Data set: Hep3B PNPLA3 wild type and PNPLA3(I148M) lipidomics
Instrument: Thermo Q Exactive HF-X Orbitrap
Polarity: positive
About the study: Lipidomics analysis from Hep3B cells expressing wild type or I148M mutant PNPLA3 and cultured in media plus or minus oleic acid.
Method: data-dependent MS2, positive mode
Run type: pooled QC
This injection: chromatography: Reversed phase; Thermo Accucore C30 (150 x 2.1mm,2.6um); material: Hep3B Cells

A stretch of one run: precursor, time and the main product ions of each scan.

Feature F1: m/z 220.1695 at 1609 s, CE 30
#mass/charge,Abundance
74.8759,8
119.8332,8
164.9211,9
194.0325,9
196.0262,9
220.1690,100

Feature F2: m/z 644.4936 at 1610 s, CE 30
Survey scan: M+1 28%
#mass/charge,Abundance
73.8923,46
89.0600,70
110.0091,45
150.1929,45
214.8144,100
214.8245,50
302.7963,52
352.1211,45
534.6622,47
633.7847,53

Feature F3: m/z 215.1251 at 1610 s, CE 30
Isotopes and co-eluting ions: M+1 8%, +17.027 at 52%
#mass/charge,Abundance
114.0075,11
149.0363,11
150.1967,12
208.0104,12
215.1253,100

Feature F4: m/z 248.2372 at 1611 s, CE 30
#mass/charge,Abundance
61.9841,16
110.9648,15
213.9241,18
248.2365,100

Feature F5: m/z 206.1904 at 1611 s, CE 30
#mass/charge,Abundance
80.9444,10
103.9282,10
144.1358,10
206.1901,100

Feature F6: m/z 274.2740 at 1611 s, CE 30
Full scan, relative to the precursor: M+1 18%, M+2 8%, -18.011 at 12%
#mass/charge,Abundance
61.9823,6
68.9646,5
139.0477,5
186.0387,6
223.2747,6
233.0778,10
253.7502,6
266.8586,6
274.2735,100

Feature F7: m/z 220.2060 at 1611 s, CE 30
#mass/charge,Abundance
60.9905,9
93.1006,9
97.1052,9
202.1222,11
220.2056,100

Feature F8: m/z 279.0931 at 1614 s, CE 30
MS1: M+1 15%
#mass/charge,Abundance
62.0708,12
78.9975,12
101.8912,14
178.9710,14
207.8302,12
213.2735,20
265.9411,13
279.0924,100

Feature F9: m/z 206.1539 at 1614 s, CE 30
#mass/charge,Abundance
86.0228,7
159.8962,7
172.8616,6
188.1067,6
206.1537,100

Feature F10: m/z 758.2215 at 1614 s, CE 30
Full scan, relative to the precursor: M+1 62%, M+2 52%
#mass/charge,Abundance
99.0911,38
174.0097,33
211.1525,33
299.0618,42
302.7952,100
508.5104,38
516.5952,37
574.3573,37
641.1047,41
653.2576,39

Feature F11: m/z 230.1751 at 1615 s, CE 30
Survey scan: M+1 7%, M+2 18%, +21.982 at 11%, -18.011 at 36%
#mass/charge,Abundance
81.0343,66
145.0273,70
185.1271,60
195.1378,84
230.1763,100

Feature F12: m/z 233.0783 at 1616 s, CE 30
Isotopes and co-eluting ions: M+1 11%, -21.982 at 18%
#mass/charge,Abundance
62.1181,38
62.1196,34
71.0906,32
89.6366,39
121.5022,33
126.4361,37
132.3094,35
191.2619,32
197.4174,33
233.0782,100

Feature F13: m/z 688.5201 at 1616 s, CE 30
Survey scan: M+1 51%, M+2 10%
#mass/charge,Abundance
89.0601,61
133.0858,74
152.8751,57
155.0690,56
302.7921,100

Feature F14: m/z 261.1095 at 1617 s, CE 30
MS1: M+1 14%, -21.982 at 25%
#mass/charge,Abundance
74.0969,34
93.0163,26
107.1237,26
108.8578,24
149.0499,27
198.0985,25
222.2386,29
249.1550,26
261.1096,100

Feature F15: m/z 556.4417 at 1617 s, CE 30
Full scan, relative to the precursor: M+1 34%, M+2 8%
#mass/charge,Abundance
89.0600,93
131.8691,66
133.0858,73
146.9600,55
159.9720,54
273.9237,55
274.0644,62
302.7898,100
333.1345,59
404.9739,67

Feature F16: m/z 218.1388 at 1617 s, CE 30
#mass/charge,Abundance
60.0476,31
118.9551,35
151.0750,100
183.1012,42

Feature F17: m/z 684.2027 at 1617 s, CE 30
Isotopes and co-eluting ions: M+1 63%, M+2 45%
#mass/charge,Abundance
80.0291,84
83.0014,88
225.7564,97
232.7321,97
257.2896,86
523.1267,100

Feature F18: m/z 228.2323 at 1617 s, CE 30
#mass/charge,Abundance
149.0597,19
163.9649,25
205.0030,17
228.2313,100

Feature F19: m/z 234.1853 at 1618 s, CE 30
#mass/charge,Abundance
161.1551,8
172.9335,8
197.0702,9
214.9411,24
214.9520,13
234.1850,100

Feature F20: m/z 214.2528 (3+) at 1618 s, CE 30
#mass/charge,Abundance
61.9788,16
82.2743,15
97.6719,16
117.6907,16
185.1219,15
191.0235,85
191.4728,16
214.2527,100
302.7940,15
619.4951,15

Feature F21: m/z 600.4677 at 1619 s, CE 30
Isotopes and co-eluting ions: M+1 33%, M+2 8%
#mass/charge,Abundance
62.0693,12
76.9092,9
84.9264,9
125.9777,9
210.8836,100
210.8947,13
239.8250,11
284.7104,8
302.7846,19
369.9534,9

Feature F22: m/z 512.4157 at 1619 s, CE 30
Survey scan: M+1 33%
#mass/charge,Abundance
57.9980,55
61.9779,44
86.9169,55
133.0858,100
151.1336,49
182.0966,50
267.7323,55
507.8875,60

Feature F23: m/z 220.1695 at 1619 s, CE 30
#mass/charge,Abundance
98.9887,9
157.1201,9
220.1696,100

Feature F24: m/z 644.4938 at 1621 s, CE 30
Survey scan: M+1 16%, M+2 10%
#mass/charge,Abundance
89.0597,64
95.0447,55
133.0857,71
146.8172,56
180.8116,57
198.1641,61
219.8354,57
298.9054,66
302.7864,100
331.0180,73

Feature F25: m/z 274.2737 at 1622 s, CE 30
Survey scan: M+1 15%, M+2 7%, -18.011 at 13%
#mass/charge,Abundance
55.0494,4
106.1096,4
122.1255,4
274.2734,100

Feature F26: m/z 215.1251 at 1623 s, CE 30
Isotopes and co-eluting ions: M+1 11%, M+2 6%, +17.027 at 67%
#mass/charge,Abundance
50.9914,13
56.9919,13
61.9783,14
80.0365,11
84.9759,13
86.9654,12
215.1250,100

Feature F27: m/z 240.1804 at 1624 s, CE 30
#mass/charge,Abundance
73.0289,86
77.9332,47
89.0271,51
89.0601,100
100.1101,43
114.8946,44
133.0858,46
160.0742,44
195.1223,63
214.1159,69

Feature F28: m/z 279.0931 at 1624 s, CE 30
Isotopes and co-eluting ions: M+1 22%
#mass/charge,Abundance
53.9482,9
69.9349,9
119.0519,9
204.1275,8
211.0239,9
279.0929,100

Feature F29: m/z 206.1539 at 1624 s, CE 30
#mass/charge,Abundance
51.9795,8
72.8882,6
72.9524,5
143.8195,6
159.9577,6
183.0603,7
188.1061,9
206.1536,100

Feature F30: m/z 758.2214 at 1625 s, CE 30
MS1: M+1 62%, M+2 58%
#mass/charge,Abundance
52.9237,49
64.9597,55
69.0428,48
118.9728,65
266.9130,57
299.0621,70
302.7820,100
408.4106,61
646.9664,64

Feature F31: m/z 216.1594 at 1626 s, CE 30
#mass/charge,Abundance
51.0446,39
57.9443,50
140.0359,37
144.9211,36
160.0608,43
163.1116,59
168.1393,40
181.1220,79
193.0216,100
199.0959,65

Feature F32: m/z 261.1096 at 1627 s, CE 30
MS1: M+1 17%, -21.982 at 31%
#mass/charge,Abundance
82.9803,32
147.1861,29
193.1488,27
220.9064,27
253.2025,31
261.1092,100

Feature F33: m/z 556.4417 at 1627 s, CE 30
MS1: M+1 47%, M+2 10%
#mass/charge,Abundance
89.0599,60
99.8764,56
133.0861,72
174.9705,49
257.1319,52
302.7969,100
340.6602,50
351.3564,53
410.0572,48
505.3990,55

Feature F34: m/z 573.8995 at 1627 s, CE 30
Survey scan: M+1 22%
#mass/charge,Abundance
54.8789,35
67.7459,35
124.4786,34
150.0154,36
158.6684,36
210.6086,100
210.6264,69
214.6160,75
214.6266,51
302.7990,42

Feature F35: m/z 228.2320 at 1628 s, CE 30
#mass/charge,Abundance
54.0059,17
59.8882,14
84.9600,18
87.9085,20
149.0594,36
163.9647,37
183.9522,17
228.2318,100

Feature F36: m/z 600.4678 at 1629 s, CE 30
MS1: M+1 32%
#mass/charge,Abundance
54.9828,50
89.0600,80
119.1277,50
120.0168,51
214.8436,100
214.8540,100
255.2321,54
302.7928,79
398.2700,52
409.4032,57

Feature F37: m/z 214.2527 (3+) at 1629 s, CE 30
#mass/charge,Abundance
74.7401,16
83.6758,17
84.0948,16
111.2261,16
145.6507,16
191.0236,85
214.2522,100
228.7198,17
255.0347,16
566.5844,17

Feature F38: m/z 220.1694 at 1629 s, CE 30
#mass/charge,Abundance
59.0867,7
65.0988,8
71.0625,8
90.0849,8
169.0764,8
202.1216,12
220.1690,100

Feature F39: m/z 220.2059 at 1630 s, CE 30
#mass/charge,Abundance
56.9776,11
165.8402,11
199.9298,14
199.9402,11
215.1015,27
220.2054,100

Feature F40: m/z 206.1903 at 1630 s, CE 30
#mass/charge,Abundance
59.9721,13
76.9728,12
127.8997,13
164.9203,17
206.1899,100

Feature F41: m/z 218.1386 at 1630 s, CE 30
#mass/charge,Abundance
94.0020,41
151.0752,100

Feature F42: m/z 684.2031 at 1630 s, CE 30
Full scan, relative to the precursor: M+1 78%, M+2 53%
#mass/charge,Abundance
213.9749,96
213.9864,100
369.0013,61
434.1449,58
566.7333,61

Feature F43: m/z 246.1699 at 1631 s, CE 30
#mass/charge,Abundance
50.9387,86
52.0592,77
134.0080,79
144.8472,73
148.1067,100
240.8833,78

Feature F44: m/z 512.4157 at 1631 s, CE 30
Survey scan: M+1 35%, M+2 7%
#mass/charge,Abundance
56.9950,47
80.9963,57
108.0061,55
109.0434,49
181.2015,53
262.7228,56
302.7927,100

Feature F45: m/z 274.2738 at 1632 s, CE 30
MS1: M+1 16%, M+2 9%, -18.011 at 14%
#mass/charge,Abundance
53.2320,5
57.5881,5
107.8130,6
151.2233,5
160.4185,5
213.3612,9
213.3761,15
214.6110,7
214.6206,8
274.2732,100

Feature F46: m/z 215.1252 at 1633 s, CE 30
#mass/charge,Abundance
61.9772,11
179.8146,11
215.1250,100

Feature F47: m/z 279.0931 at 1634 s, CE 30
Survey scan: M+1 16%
#mass/charge,Abundance
105.9590,10
116.0566,10
116.8729,11
170.8491,10
211.9751,11
213.2729,17
279.0930,100

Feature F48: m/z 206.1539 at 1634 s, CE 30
#mass/charge,Abundance
106.9068,6
138.9233,7
183.0379,7
188.1066,9
206.1537,100

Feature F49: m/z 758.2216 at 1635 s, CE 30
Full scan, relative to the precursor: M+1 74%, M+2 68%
#mass/charge,Abundance
153.9221,46
215.2460,100
215.2567,64
237.0972,45
299.0609,65
302.7897,79
341.3942,49
352.4320,45
433.8785,43
574.5338,45

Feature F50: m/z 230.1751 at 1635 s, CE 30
#mass/charge,Abundance
55.9622,44
132.0199,40
195.1378,100
230.1768,52

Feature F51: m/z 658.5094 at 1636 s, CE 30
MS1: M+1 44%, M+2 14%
#mass/charge,Abundance
85.9452,37
87.1170,42
89.0602,56
148.9707,38
158.9317,42
159.9392,43
186.0486,36
302.7852,100
361.1692,50
618.9404,43

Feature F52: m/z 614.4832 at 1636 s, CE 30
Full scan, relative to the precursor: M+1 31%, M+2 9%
#mass/charge,Abundance
89.0599,100
96.0443,56
133.0856,65
218.2164,59
302.7892,67
332.1659,64
347.0745,62
349.4149,64
352.0736,57
410.3792,59

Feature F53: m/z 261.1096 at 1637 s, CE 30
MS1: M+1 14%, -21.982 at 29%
#mass/charge,Abundance
58.0024,26
66.0298,30
80.9923,36
94.9164,30
103.0644,34
124.8991,28
220.2065,32
248.1164,37
249.9260,32
261.1092,100

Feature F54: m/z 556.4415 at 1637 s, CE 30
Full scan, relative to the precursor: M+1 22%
#mass/charge,Abundance
57.9230,42
85.0052,47
131.9057,40
134.1361,40
159.8693,43
302.7900,100
486.1238,43
547.2445,46

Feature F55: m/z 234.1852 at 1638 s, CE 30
#mass/charge,Abundance
58.9880,8
115.8855,8
121.9375,9
156.1960,7
198.2411,8
216.1376,9
223.0480,7
234.1848,100

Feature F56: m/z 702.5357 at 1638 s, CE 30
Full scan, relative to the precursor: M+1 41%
#mass/charge,Abundance
62.0801,52
85.0230,33
89.0599,42
121.1075,34
133.0854,37
196.9625,37
302.7863,100
302.8040,37
500.5408,33
654.9359,40

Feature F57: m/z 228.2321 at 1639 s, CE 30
#mass/charge,Abundance
119.9751,30
127.1129,14
149.0596,38
163.9645,32
205.0389,16
228.2315,100

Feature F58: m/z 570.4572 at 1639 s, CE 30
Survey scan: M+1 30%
#mass/charge,Abundance
89.0599,100
140.1784,49
152.9697,47
298.1661,53
302.7912,59
329.2506,51
363.9959,55
433.0676,53
444.3222,62
469.7246,51

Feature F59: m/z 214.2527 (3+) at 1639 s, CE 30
#mass/charge,Abundance
96.5643,16
128.4236,14
148.8417,17
183.6367,14
191.0238,77
191.8301,13
194.5797,14
214.2528,100
322.8178,15
343.6833,17

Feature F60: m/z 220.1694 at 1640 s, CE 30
#mass/charge,Abundance
116.8542,8
144.0087,8
197.8831,8
198.1843,8
214.9216,24
214.9341,8
220.1693,100
